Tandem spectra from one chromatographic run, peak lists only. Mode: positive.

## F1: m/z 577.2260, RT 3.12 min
205.047 100
307.115 70
293.099 67
289.104 50
276.096 36
577.226 12
249.072 9
181.049 8
193.049 7
308.119 6
189.052 6
218.054 6
275.088 4
277.102 3
261.072 3
454.156 3
232.071 3
206.051 2
305.103 2
502.171 2
294.103 2
250.079 2
229.051 2
324.177 1
347.334 1

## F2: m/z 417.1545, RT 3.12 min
167.070 100
181.049 72
173.060 26
191.070 23
153.054 14
137.059 9
205.086 6
235.097 5
131.049 5
163.075 5
233.080 5
175.075 4
193.086 4
161.060 4
107.049 4
356.124 4
151.039 4
114.091 3
371.151 3
145.065 2
139.039 2
325.105 2
269.012 2
72.982 2
153.037 2
102.994 2

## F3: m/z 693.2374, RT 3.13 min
220.034 100
365.085 47
276.096 37
693.235 33
439.120 19
319.114 19
151.039 16
347.073 15
153.054 14
381.078 13
383.095 11
176.044 7
663.223 6
261.073 6
423.124 5
277.102 4
351.069 4
183.064 4
337.091 4
509.746 4
475.223 4
635.807 3
189.053 3
137.059 3
587.570 3
220.993 3
195.204 3
77.872 3

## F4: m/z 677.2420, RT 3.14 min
276.096 100
245.063 65
277.103 22
193.086 19
185.042 16
425.157 15
677.241 13
113.021 12
227.053 12
185.057 11
95.010 11
189.052 10
161.060 10
141.052 6
261.073 6
199.058 5
138.029 5
202.060 5
201.037 4
455.166 4
153.054 4
83.010 3
365.118 3
243.047 2
112.013 2
215.068 2
137.059 2
157.047 2

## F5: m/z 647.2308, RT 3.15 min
246.086 100
647.230 52
185.057 38
244.070 29
113.021 28
185.042 27
163.075 23
131.049 20
407.145 18
247.092 8
161.059 7
201.037 7
365.120 7
465.189 6
153.054 6
353.136 6
95.011 6
227.052 6
245.063 6
162.066 6
376.127 6
261.111 5
276.095 5
184.050 5
96.018 4
139.039 4
167.031 4
231.063 4

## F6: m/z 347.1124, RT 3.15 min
137.060 100
273.112 37
181.049 21
163.039 12
301.106 11
64.096 11
193.049 10
269.080 8
165.055 8
153.054 7
286.083 6
151.039 6
114.092 6
167.070 6
133.028 5
297.075 4
329.102 4
138.062 3
98.976 3
175.039 3
241.085 3
287.090 3
282.052 3
193.086 2
274.116 2
270.088 2
155.070 1
273.082 1

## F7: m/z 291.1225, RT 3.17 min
249.112 100
231.101 72
291.122 33
187.075 30
216.077 24
159.080 21
170.072 16
171.080 12
189.090 12
204.078 9
198.067 9
161.096 8
199.074 8
131.085 5
217.085 5
129.070 4
250.116 4
143.085 4
219.100 3
133.101 3
221.118 3
107.086 3
157.065 3
153.069 3
109.101 3
95.085 3
105.069 3
232.105 3

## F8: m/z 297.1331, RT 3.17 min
197.044 100
179.034 68
153.054 24
179.069 18
207.064 18
261.112 17
181.049 16
233.117 15
243.101 14
219.064 13
205.050 10
201.091 9
211.076 6
193.049 4
223.059 4
191.069 4
279.123 4
225.074 4
147.044 3
198.048 3
161.059 3
206.057 3
265.085 3
193.086 3
69.070 3
187.075 3
195.029 2
164.046 2

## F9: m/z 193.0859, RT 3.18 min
133.065 100
161.059 89
105.070 77
193.086 37
133.101 35
135.117 34
175.148 28
147.117 22
119.086 21
107.086 19
175.111 18
165.091 18
150.067 17
95.086 14
91.055 12
137.096 12
109.101 11
83.050 11
157.101 11
109.065 10
81.070 10
93.070 9
79.055 9
115.054 9
123.080 8
143.060 8
123.117 8
137.059 7

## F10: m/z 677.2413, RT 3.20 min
245.063 100
276.096 91
227.052 38
425.158 29
277.103 27
95.011 20
199.058 18
193.086 15
677.242 15
141.052 11
243.048 11
189.052 11
138.029 9
261.073 9
79.016 7
202.060 4
185.042 4
161.059 4
455.164 4
205.048 4
423.127 4
113.021 4
276.126 4
137.059 3
153.054 3
349.125 3
151.037 2
297.795 2

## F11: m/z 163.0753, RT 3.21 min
107.049 100
163.075 26
84.960 25
135.080 25
131.049 20
103.054 19
113.964 15
120.057 7
105.070 7
107.086 6
135.044 6
79.055 6
115.054 5
117.070 5
72.937 4
131.974 4
145.076 4
133.028 4
91.055 4
108.053 4
90.948 4
55.935 3
121.101 3
139.982 2
145.101 2
133.065 2
93.070 2
121.957 2

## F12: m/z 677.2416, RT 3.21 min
276.096 100
245.063 75
277.102 39
227.052 36
95.011 22
425.157 20
141.052 16
193.086 15
199.057 14
189.052 12
261.072 10
246.066 9
426.158 9
243.047 9
677.238 9
113.021 7
202.060 7
161.059 6
79.016 5
423.125 5
185.042 3
455.167 3
138.028 3
278.107 3
153.054 3
205.046 3
228.057 2
200.061 2

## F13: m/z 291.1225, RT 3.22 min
249.112 100
231.101 74
291.123 31
216.078 27
187.075 24
159.080 21
170.072 15
171.080 14
189.091 14
204.078 11
199.076 10
250.115 8
198.067 6
161.096 5
131.085 5
232.105 5
153.069 3
221.117 3
217.084 3
143.085 3
173.059 3
219.102 2
107.086 2
129.070 2
81.070 2
188.080 2
157.064 2
174.067 2

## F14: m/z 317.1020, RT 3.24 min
163.039 100
137.060 92
299.091 63
267.064 47
257.080 43
151.039 36
193.050 34
239.070 30
189.091 25
175.039 23
281.081 22
125.023 21
203.070 20
225.054 20
287.090 18
229.086 17
161.059 17
253.085 10
171.043 9
135.044 8
139.039 8
271.097 7
197.060 6
199.076 6
284.066 6
109.065 6
221.059 6
243.102 6

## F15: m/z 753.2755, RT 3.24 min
193.085 100
161.059 33
153.054 16
299.090 13
163.038 11
137.059 8
194.089 6
133.065 4
105.070 3
267.064 3
287.090 2
572.974 2
139.039 2
101.967 2
165.091 2
257.080 2

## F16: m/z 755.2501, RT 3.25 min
323.073 100
276.096 46
193.086 34
305.063 24
160.013 22
161.059 13
277.103 12
205.047 12
194.089 10
425.155 10
277.068 10
455.167 7
324.076 7
202.060 7
189.053 6
755.257 5
141.052 4
321.058 3
133.065 3
323.112 3
137.060 3
153.054 2
441.151 2
163.039 2
299.091 2
162.063 2
287.052 2
216.039 2

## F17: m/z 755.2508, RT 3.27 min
323.073 100
276.096 56
63.938 33
160.013 27
205.047 24
305.062 23
63.935 23
324.077 18
277.102 15
193.085 9
425.156 7
161.059 7
321.057 6
141.052 6
194.089 6
189.052 5
261.072 5
501.835 4
525.225 4
403.763 4
200.010 4
108.054 3

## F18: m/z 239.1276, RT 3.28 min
179.106 100
133.101 93
161.096 42
107.086 31
119.086 31
93.070 19
105.070 13
109.102 10
135.117 9
95.086 9
91.054 9
151.111 8
137.059 7
73.029 6
81.070 6
134.105 6
137.096 6
151.075 5
180.110 5
143.085 3
89.060 3
123.117 3
109.065 3
69.034 2
67.055 2
239.127 2
118.068 2
121.065 2

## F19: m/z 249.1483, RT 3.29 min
69.034 100
231.137 25
147.080 17
249.148 15
119.085 12
161.132 12
213.127 10
93.070 10
135.080 10
161.096 10
203.143 9
185.133 9
165.091 8
81.070 8
107.086 8
175.148 7
189.091 7
121.065 7
145.101 6
95.086 6
105.070 6
83.049 5
109.065 5
133.101 5
131.085 5
161.059 5
159.080 5
175.112 5

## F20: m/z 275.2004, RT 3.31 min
133.101 100
275.200 87
147.116 87
105.070 83
119.085 54
91.054 45
107.086 41
81.070 38
145.101 31
95.085 26
93.070 25
131.085 25
67.055 23
159.116 21
69.070 20
55.055 20
121.101 18
109.101 18
257.189 17
79.055 16
161.132 15
173.133 15
107.049 15
83.086 14
163.111 13
135.117 11
171.117 10
149.096 10

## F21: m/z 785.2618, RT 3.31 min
353.083 100
190.023 53
276.096 51
335.073 24
193.085 15
277.104 12
425.157 11
205.046 9
161.059 8
455.166 7
354.086 6
785.259 6
202.060 5
351.067 4
307.079 3
146.033 3
189.051 3
531.138 3
317.063 3
151.039 2
261.073 2
173.020 2
191.030 2
114.982 2
767.621 2
270.930 1

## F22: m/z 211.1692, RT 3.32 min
95.086 100
109.101 75
135.117 61
81.070 48
93.070 47
69.070 44
107.086 42
211.169 33
109.065 31
123.117 29
133.101 29
83.050 28
67.055 27
71.049 26
57.071 24
137.096 24
175.148 22
57.034 22
121.101 20
55.055 20
119.086 18
167.070 16
83.086 16
193.159 16
85.029 15
153.128 15
99.044 15
97.102 14

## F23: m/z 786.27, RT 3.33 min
353.084 100
276.096 66
190.023 65
335.072 27
354.089 23
205.047 22
277.102 21
193.085 19
425.155 15
161.059 11
151.039 6
189.052 6
307.079 5
191.028 5
153.054 5
146.033 4
261.072 4
351.069 4
426.158 3
317.062 3
575.665 3
532.488 3
115.888 3
440.489 3
305.096 3
202.059 3

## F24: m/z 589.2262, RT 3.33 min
205.047 100
259.093 13
64.997 10
335.110 9
589.226 8
349.125 7
206.050 3
249.073 2
94.927 2
157.182 2
234.087 2
473.178 1
85.018 1
121.969 1
230.095 1
55.063 1

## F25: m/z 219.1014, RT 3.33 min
189.091 100
174.067 54
219.101 50
201.091 45
159.080 30
131.085 28
141.070 16
175.075 16
157.064 16
129.070 14
186.067 12
145.101 12
169.064 11
159.116 10
190.094 8
191.106 7
158.072 7
201.163 7
81.070 7
173.132 6
105.070 6
170.072 5
109.101 5
134.956 5
119.086 5
135.116 5
161.096 5
95.086 5

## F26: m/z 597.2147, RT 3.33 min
285.094 100
276.096 43
227.052 22
597.207 20
95.011 13
199.057 11
343.098 5
261.072 4
138.028 4
141.052 4
286.097 4
151.038 4
189.051 3
339.680 3
84.020 2

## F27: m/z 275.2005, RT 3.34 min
133.101 100
105.070 68
119.086 68
275.200 60
147.117 56
81.070 39
91.054 38
107.086 34
93.070 33
67.055 29
95.086 29
79.055 24
145.101 24
121.101 22
134.104 21
55.055 21
131.085 20
69.070 19
109.101 18
83.086 17
159.117 17
149.096 15
148.120 15
161.132 15
163.111 12
117.070 12
135.117 11
97.065 11

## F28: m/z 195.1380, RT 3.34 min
81.070 100
93.070 62
135.117 61
95.086 56
67.055 56
107.086 45
133.101 35
69.070 32
107.049 32
79.055 31
91.054 31
163.076 28
121.101 25
135.080 24
195.137 23
159.117 23
118.925 22
149.132 20
177.127 18
81.034 18
177.164 16
55.055 15
85.065 15
117.070 14
83.049 14
90.948 14
83.086 13
97.065 13

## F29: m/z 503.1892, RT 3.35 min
276.096 100
189.051 14
261.072 12
277.101 11
503.189 8
247.094 4
275.088 2
205.048 2
153.054 2
203.067 2
289.105 2
189.126 2
123.117 2
185.132 1
190.092 1
173.132 1
107.085 1
201.036 1
95.086 1
133.102 1
249.072 1
133.092 1
211.817 1

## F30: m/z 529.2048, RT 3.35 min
454.159 100
439.136 53
529.204 45
436.149 28
424.147 22
455.162 17
453.155 16
425.157 16
421.125 14
153.054 11
435.141 8
163.039 5
440.139 5
437.153 4
409.123 4
301.106 4
423.139 3
467.164 3
418.136 3
407.146 3
406.140 3
141.046 2
73.056 2
121.101 2
123.028 2

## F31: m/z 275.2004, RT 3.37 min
133.101 100
275.200 66
119.086 65
105.070 63
147.117 56
91.054 34
81.070 33
145.101 30
107.086 29
93.070 28
95.086 25
67.055 23
131.085 23
121.101 22
161.132 21
55.055 19
159.117 19
83.086 17
79.055 17
109.101 17
69.070 17
163.111 14
117.070 14
257.188 14
149.096 13
173.132 13
137.096 12
107.049 11

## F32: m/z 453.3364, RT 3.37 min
189.163 100
201.163 79
187.148 78
95.086 77
119.086 63
203.179 58
133.101 54
145.101 50
121.101 49
159.116 49
107.085 48
175.148 45
105.070 43
177.164 42
147.117 40
109.101 39
135.117 36
173.133 34
215.179 33
205.159 32
93.070 31
161.133 29
81.070 28
149.132 28
163.148 25
213.164 25
123.117 23
191.179 22

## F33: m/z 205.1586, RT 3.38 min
145.101 100
175.148 83
123.117 82
205.158 78
187.148 63
81.070 54
95.086 51
105.070 47
131.086 43
107.086 38
119.085 36
121.101 33
173.132 30
177.054 29
65.099 28
159.117 28
83.050 27
147.117 26
93.070 25
113.964 25
133.101 21
91.055 19
67.055 19
182.914 17
69.070 17
177.164 17
163.112 16
117.070 11

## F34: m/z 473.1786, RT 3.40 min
276.096 100
261.073 14
189.052 13
277.101 10
473.179 9
153.054 3
119.085 2
247.094 2
165.091 2
261.048 1
81.070 1
204.147 1
151.037 1
226.079 1
268.213 1
73.944 1

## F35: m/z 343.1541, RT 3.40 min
161.059 100
265.086 65
311.127 60
175.075 42
293.117 42
181.049 26
297.111 21
137.060 19
233.096 17
163.075 17
261.091 17
278.094 16
265.121 13
267.100 13
131.049 13
133.065 11
312.131 9
284.105 8
237.091 8
310.119 7
105.070 7
283.132 7
262.097 7
151.075 6
294.122 6
279.101 6
264.077 6
266.090 5

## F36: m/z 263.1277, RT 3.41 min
175.075 100
171.080 53
143.085 38
203.106 18
177.091 14
176.078 7
172.084 4
128.062 4
144.089 2
133.064 2
174.068 1
79.055 1
188.083 1

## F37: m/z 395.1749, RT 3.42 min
98.097 100
311.117 55
182.154 16
312.119 5
96.081 4
57.070 3
85.065 2
294.090 2
293.106 1
99.100 1
395.172 1
187.148 1

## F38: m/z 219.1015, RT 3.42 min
189.091 100
219.101 48
174.067 47
201.091 40
159.080 28
131.085 27
157.065 18
141.070 17
175.075 14
186.067 13
129.070 13
169.064 12
158.073 8
190.094 7
170.072 6
191.107 6
202.094 4
145.101 4
201.163 3
131.049 3
161.096 3
137.060 3
188.083 3
163.075 3
160.084 3
160.052 2
133.101 2
132.089 2

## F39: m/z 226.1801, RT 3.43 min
180.174 100
83.086 79
81.070 77
95.086 61
163.148 55
97.101 50
121.101 42
107.086 41
69.070 34
226.180 28
93.070 27
111.081 21
57.071 21
67.055 21
97.065 20
124.112 18
55.055 18
114.091 18
181.159 15
110.097 15
79.055 14
109.101 14
125.096 14
198.185 13
173.132 12
86.060 12
100.076 12
131.085 11

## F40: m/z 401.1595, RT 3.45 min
313.107 100
313.143 89
181.049 48
83.086 40
300.099 24
341.140 23
125.096 21
221.096 17
111.081 15
97.102 15
314.110 15
281.117 14
167.070 14
55.055 13
253.086 12
69.070 11
249.091 11
153.055 11
266.094 10
314.145 10
159.080 6
253.122 5
137.060 5
125.060 5
222.102 4
107.086 4
298.085 4
298.119 4

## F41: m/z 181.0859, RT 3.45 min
181.086 100
121.065 10
153.091 9
163.075 9
83.050 8
93.070 7
149.060 4
125.096 4
116.972 4
95.086 3
81.070 3
171.065 3
121.101 3
174.985 2
135.080 2
91.055 2
135.117 2
85.029 2
125.060 2
105.070 2
95.049 2
107.086 2
157.011 2
65.039 2
153.055 1
79.055 1
97.065 1
83.013 1

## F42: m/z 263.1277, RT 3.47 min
175.075 100
171.080 49
143.085 35
203.106 19
177.091 14
176.079 8
64.081 5
128.062 4
188.083 4
172.084 4
144.089 2
204.110 1

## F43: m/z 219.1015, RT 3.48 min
189.091 100
174.067 51
219.101 43
201.091 39
131.085 30
159.080 29
157.065 18
141.070 18
169.064 15
129.070 15
186.067 14
175.075 12
190.094 8
158.073 8
191.106 8
170.072 7
161.096 4
159.116 3
202.094 3
160.052 3
119.086 3
163.075 3
201.163 3
145.101 3
191.070 3
131.049 3
137.059 3
188.083 3

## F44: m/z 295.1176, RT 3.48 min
209.044 100
221.044 28
69.070 20
211.023 19
167.033 11
259.096 9
241.085 8
277.107 6
193.049 6
210.048 5
195.029 4
235.058 3
207.065 2
207.029 2
151.039 2
133.101 2
223.060 2
295.117 2
222.051 2
231.100 2
199.075 2
81.070 1
212.024 1
217.158 1
242.092 1
233.117 1
175.148 1
157.101 1

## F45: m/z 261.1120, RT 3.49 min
81.034 100
201.091 86
69.034 65
215.106 54
53.039 52
261.110 35
159.117 18
187.112 18
158.073 17
79.055 15
149.059 15
233.116 13
173.095 13
135.080 10
169.101 10
109.065 9
141.069 8
145.064 8
159.080 8
91.054 8
202.094 8
137.060 7
131.085 7
107.049 7
93.070 7
145.101 7
197.096 7
217.085 7

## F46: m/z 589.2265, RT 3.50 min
276.097 100
205.047 83
319.115 49
305.099 49
589.222 35
219.062 33
175.036 27
307.114 26
277.102 25
289.104 12
261.073 8
189.051 8
431.084 6
442.788 6
376.660 6
548.546 6
246.086 5
204.805 5

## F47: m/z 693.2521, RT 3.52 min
201.052 100
306.085 76
137.059 63
179.070 63
189.052 38
246.086 32
315.122 27
319.117 26
283.097 21
159.041 19
291.062 18
307.090 14
324.096 11
337.105 7
255.101 7
153.054 5
251.071 5
193.086 4
180.073 4
316.126 4
223.074 3
438.125 3
138.064 3
195.080 3
167.070 3
84.924 3
68.071 3

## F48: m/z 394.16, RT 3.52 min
276.096 100
277.100 30
98.097 17
189.052 12
261.073 10
311.117 9
394.155 6
64.005 3
275.089 3
247.095 3
262.077 3
182.154 2
64.009 2
362.132 2
363.140 2
278.102 2
193.086 2
190.055 2
289.103 1

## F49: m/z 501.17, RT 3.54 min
276.096 100
261.073 23
189.052 20
277.102 10
231.063 5
275.089 5
217.047 4
247.095 2
153.055 2
121.101 2
190.056 2
145.101 2
147.116 1
109.101 1
231.173 1
133.101 1
159.117 1
119.085 1

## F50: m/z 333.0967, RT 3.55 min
167.034 100
163.039 80
259.096 79
137.059 60
263.090 26
151.038 25
209.044 23
153.054 22
287.090 21
181.049 18
255.065 16
165.054 9
125.060 6
227.070 6
260.100 5
95.086 4
161.023 4
315.159 4
193.050 4
133.028 4
60.045 4
286.082 4
135.044 3
245.079 3
164.042 3
315.088 3
257.048 3
217.048 3

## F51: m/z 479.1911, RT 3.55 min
193.086 100
161.059 43
133.065 21
105.070 12
181.049 9
165.090 7
208.073 7
194.089 6
150.067 5
137.060 3
162.063 1
153.054 1
180.078 1
165.054 1
207.066 1

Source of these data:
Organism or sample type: Euphorbiaceae
MS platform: Q-Exactive Plus
Study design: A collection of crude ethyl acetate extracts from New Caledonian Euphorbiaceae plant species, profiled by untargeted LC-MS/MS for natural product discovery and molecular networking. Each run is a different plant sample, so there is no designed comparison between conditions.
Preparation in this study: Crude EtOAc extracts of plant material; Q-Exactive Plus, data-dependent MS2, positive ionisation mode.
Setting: New Caledonia
Material: plant crude extract
Extract: ethyl acetate
Method: Q-Exactive Plus, ddMS2, positive mode
Title: New Caledonian Euphorbiaceae part1
